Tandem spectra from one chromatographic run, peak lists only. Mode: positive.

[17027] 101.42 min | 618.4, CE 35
221.1:126 225.1:70 249.2:50 299.3:137 309.3:81 310.1:104 325.2:111 335.3:80 352.3:522 366.4:48 389.4:44 391.2:80 445.4:44 446.3:51 472.4:181 525.3:136 526.4:124 538.4:999 581.7:52 582.5:147 599.7:523 600.4:660

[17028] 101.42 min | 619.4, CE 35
221.9:92 225.2:87 247.1:79 263.2:83 312.3:113 325.3:87 352.3:246 353.3:258 391.5:73 393.5:79 437.3:71 449.1:88 472.6:67 504.6:61 538.2:73 539.3:404 559.6:100 560.9:59 583.4:87 600.5:178 601.3:999 619.8:166

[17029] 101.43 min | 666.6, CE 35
229.4:85 286.9:323 312.5:115 337.4:119 341.4:63 369.4:61 389.3:352 415.1:185 417.4:71 435.5:56 465.4:99 535.1:161 549.5:71 593.4:77 596.9:166 609.7:110 618.4:142 621.5:107 631.4:336 639.6:59 649.3:999 650.3:128

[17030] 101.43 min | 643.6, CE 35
282.5:31 283.3:28 297.3:20 308.3:109 335.4:999 336.4:328 375.5:30 391.1:24 439.6:24 446.1:25 467.5:21 569.3:22 573.0:28 590.4:22 594.3:24 597.6:32 599.6:31 608.0:20 624.9:44 625.7:106 626.8:34 643.8:60

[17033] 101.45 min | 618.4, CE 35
209.3:57 221.2:110 224.9:115 273.3:55 299.4:106 325.2:79 335.6:61 352.2:607 389.4:79 391.7:107 446.2:51 472.2:183 525.4:85 526.4:137 538.4:999 551.2:64 581.8:56 582.6:62 599.5:288 600.3:859 601.2:60 603.4:55

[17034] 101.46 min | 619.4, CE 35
222.9:70 225.0:68 310.4:98 311.1:65 319.4:88 337.2:97 352.4:254 353.4:369 366.3:60 431.2:60 472.2:80 473.2:135 499.5:95 501.3:101 526.6:95 538.4:196 539.4:673 545.2:119 559.7:65 583.4:137 600.7:208 601.5:999

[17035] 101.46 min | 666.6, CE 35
279.2:174 287.0:687 297.3:140 311.1:267 334.1:118 356.4:146 389.3:425 406.8:125 415.3:125 417.3:128 465.6:175 521.4:153 535.2:641 555.6:135 583.0:140 597.2:262 607.5:511 611.6:151 631.6:264 636.3:129 648.8:162 649.5:999

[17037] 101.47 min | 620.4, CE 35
246.3:144 267.1:83 309.4:91 311.3:101 353.5:81 410.9:84 448.6:218 464.1:130 474.4:76 475.4:111 476.4:105 501.9:77 540.3:385 561.5:278 564.6:82 571.5:125 574.3:87 584.5:134 585.4:77 589.8:96 601.6:303 602.4:999

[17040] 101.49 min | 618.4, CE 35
207.0:76 208.1:66 209.0:85 221.1:165 234.2:80 247.2:66 325.3:96 335.0:61 336.2:119 351.5:73 352.2:591 389.4:71 419.4:59 472.3:290 481.3:60 525.2:65 526.4:175 538.4:999 581.7:76 582.4:123 599.6:192 600.4:770

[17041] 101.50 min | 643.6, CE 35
223.1:79 238.4:66 267.1:78 283.0:65 285.4:111 286.1:83 335.5:844 336.4:999 337.3:240 353.2:103 372.1:74 394.2:65 459.5:76 469.3:74 505.6:95 523.2:133 545.5:60 584.8:250 599.0:57 608.4:130 626.3:684 627.4:161

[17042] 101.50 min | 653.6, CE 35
191.1:77 201.0:230 204.9:86 215.2:180 219.0:84 283.2:77 323.4:55 341.3:138 355.2:86 369.1:112 373.3:103 383.3:643 389.2:184 401.4:306 407.0:82 439.2:80 471.5:61 572.4:57 593.4:62 617.4:75 634.6:169 635.5:999

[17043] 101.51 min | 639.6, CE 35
200.9:108 247.3:97 282.3:995 333.4:607 335.4:74 369.2:82 370.4:95 372.4:164 387.1:90 388.6:92 389.3:331 390.3:334 407.0:174 407.9:150 580.2:73 591.3:72 594.7:999 611.5:112 612.5:262 621.6:538 622.5:939 623.4:72

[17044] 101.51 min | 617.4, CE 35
221.2:82 247.0:55 281.3:51 287.2:68 300.2:64 308.7:91 309.5:122 310.4:67 323.4:52 335.4:283 336.3:47 363.4:66 375.3:62 417.2:61 431.1:49 499.2:48 525.4:720 541.3:49 559.6:120 573.5:46 581.4:177 599.3:999

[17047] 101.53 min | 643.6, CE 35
239.3:70 272.3:73 307.5:99 308.3:151 309.5:75 334.4:165 335.4:999 336.5:520 337.5:268 373.0:74 459.6:118 489.5:67 512.0:141 523.5:80 577.8:72 590.5:67 591.7:94 594.9:170 603.2:72 611.1:88 626.5:903 627.6:93

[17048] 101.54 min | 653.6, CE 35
190.9:81 201.0:220 215.0:153 218.9:140 232.9:118 265.2:74 271.0:74 323.1:104 331.2:107 333.4:138 355.3:108 369.3:169 373.3:72 383.3:999 389.3:214 400.6:81 401.3:184 439.4:146 593.6:102 619.4:105 634.7:332 635.5:867

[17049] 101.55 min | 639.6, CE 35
203.0:41 219.2:27 249.3:29 303.1:30 333.5:34 369.3:107 371.3:257 387.2:125 389.2:646 406.8:217 407.4:63 425.1:34 475.4:30 491.2:36 537.4:34 577.2:29 581.5:93 593.3:67 611.6:205 620.8:166 621.5:999 622.4:35

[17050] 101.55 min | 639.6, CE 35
265.4:92 282.3:758 283.2:66 333.3:356 335.5:154 369.2:192 370.4:117 371.2:171 372.3:156 389.3:572 390.3:257 407.0:256 408.0:107 430.2:55 573.2:58 582.4:124 591.3:56 594.6:811 611.6:261 612.6:214 621.6:500 622.5:999

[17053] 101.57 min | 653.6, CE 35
200.9:195 204.9:89 215.1:130 218.9:95 265.4:60 275.1:63 323.3:73 333.2:133 355.3:214 369.2:209 371.2:258 383.3:895 389.2:193 401.2:581 406.6:62 439.4:201 443.4:118 457.5:65 599.5:76 617.4:101 634.9:748 635.6:999

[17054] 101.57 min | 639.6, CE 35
205.1:60 249.1:37 311.4:32 333.4:55 369.4:121 371.3:252 373.2:32 387.2:84 388.5:72 389.3:505 407.0:357 509.3:47 533.4:92 547.6:59 551.5:34 553.5:38 563.3:44 565.3:40 581.5:239 611.5:250 620.9:355 621.5:999

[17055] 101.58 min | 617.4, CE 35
208.5:48 221.2:123 233.0:48 235.3:49 243.2:51 299.0:62 309.4:283 335.5:394 336.5:91 365.5:77 391.3:71 431.2:150 443.5:65 447.4:60 525.4:802 559.6:59 581.0:96 581.8:75 585.5:48 599.4:999 600.1:69 617.5:59

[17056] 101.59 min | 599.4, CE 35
209.1:120 221.0:158 237.0:78 261.2:225 273.2:109 275.1:102 311.3:102 363.3:108 364.4:112 371.3:137 401.3:163 413.4:78 429.3:133 431.4:215 473.6:80 493.3:185 499.4:111 507.4:180 557.5:103 563.4:190 580.7:133 581.4:999

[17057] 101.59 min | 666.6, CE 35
287.2:163 288.1:124 310.2:225 389.5:235 407.0:165 415.6:111 477.4:126 580.5:126 591.4:96 596.0:111 601.3:190 618.0:105 619.3:286 622.8:141 623.5:159 632.2:159 635.9:99 637.2:274 642.5:91 649.8:205 650.6:999 660.8:149

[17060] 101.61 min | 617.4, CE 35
181.0:43 205.1:61 220.9:51 235.1:37 273.0:41 282.9:37 309.4:169 311.0:61 335.5:151 363.0:57 377.5:51 431.4:83 439.6:45 459.5:38 507.5:68 511.2:38 525.5:271 543.6:43 559.4:81 571.5:58 581.5:235 599.3:999

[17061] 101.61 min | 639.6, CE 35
203.2:33 219.0:27 229.0:26 289.2:28 369.1:98 371.3:139 387.2:80 389.2:467 391.1:41 406.6:160 407.3:81 411.2:26 430.1:29 533.5:46 547.4:87 565.5:29 581.4:279 593.2:35 603.1:36 611.5:293 620.7:154 621.5:999

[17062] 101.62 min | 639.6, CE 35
247.2:90 282.2:999 333.3:340 334.3:58 335.4:147 369.2:105 370.5:103 371.2:104 372.3:134 387.3:98 388.7:97 389.4:371 390.3:330 406.8:283 407.8:190 534.5:55 582.4:275 594.7:897 611.5:112 612.5:208 621.4:574 622.5:978

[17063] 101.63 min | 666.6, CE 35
310.4:244 311.4:443 327.2:192 369.1:189 373.5:310 379.2:198 396.3:163 407.0:150 407.9:163 418.2:183 524.4:166 527.5:163 597.1:144 601.1:297 608.6:129 619.4:217 622.3:445 632.4:238 637.1:395 649.9:842 650.7:999 651.6:455

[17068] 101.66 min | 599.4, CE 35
209.3:76 221.1:165 222.1:106 275.2:166 299.1:95 300.2:141 362.3:82 364.3:137 377.4:106 390.2:107 402.4:132 429.3:182 430.4:256 431.2:92 432.3:208 445.5:71 506.4:105 508.5:201 524.3:100 542.3:147 564.3:150 582.4:999

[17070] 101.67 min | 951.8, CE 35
405.0:16 431.1:149 447.1:31 449.3:20 451.2:29 473.1:18 518.6:16 522.7:15 535.0:17 543.1:16 620.7:16 683.3:32 697.5:73 700.9:63 741.5:33 767.5:20 827.1:17 863.4:16 891.8:29 933.7:92 935.8:999 951.9:20

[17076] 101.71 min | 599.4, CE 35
221.1:134 233.3:99 249.2:95 299.3:127 300.2:96 349.5:108 363.3:121 390.3:103 391.3:91 402.3:109 414.3:96 429.3:160 430.4:259 431.4:126 432.3:198 444.4:107 494.4:199 508.5:109 542.6:104 558.4:194 581.6:215 582.4:999

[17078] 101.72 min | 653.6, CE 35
187.0:157 201.0:344 215.1:263 219.1:149 333.2:126 341.3:121 355.2:237 369.3:279 371.2:127 372.3:152 383.3:999 384.3:416 390.1:109 401.4:524 402.3:155 407.7:109 440.3:147 587.5:109 604.9:183 635.8:526 636.5:943 637.4:211

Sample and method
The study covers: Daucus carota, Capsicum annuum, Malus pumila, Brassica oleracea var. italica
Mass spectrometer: LTQ-FT (Thermo Fisher Scientific)
Sample: isolate: KDRI2022_SE62_KP009; tissue: fruit; organism: Capsicum annuum
Data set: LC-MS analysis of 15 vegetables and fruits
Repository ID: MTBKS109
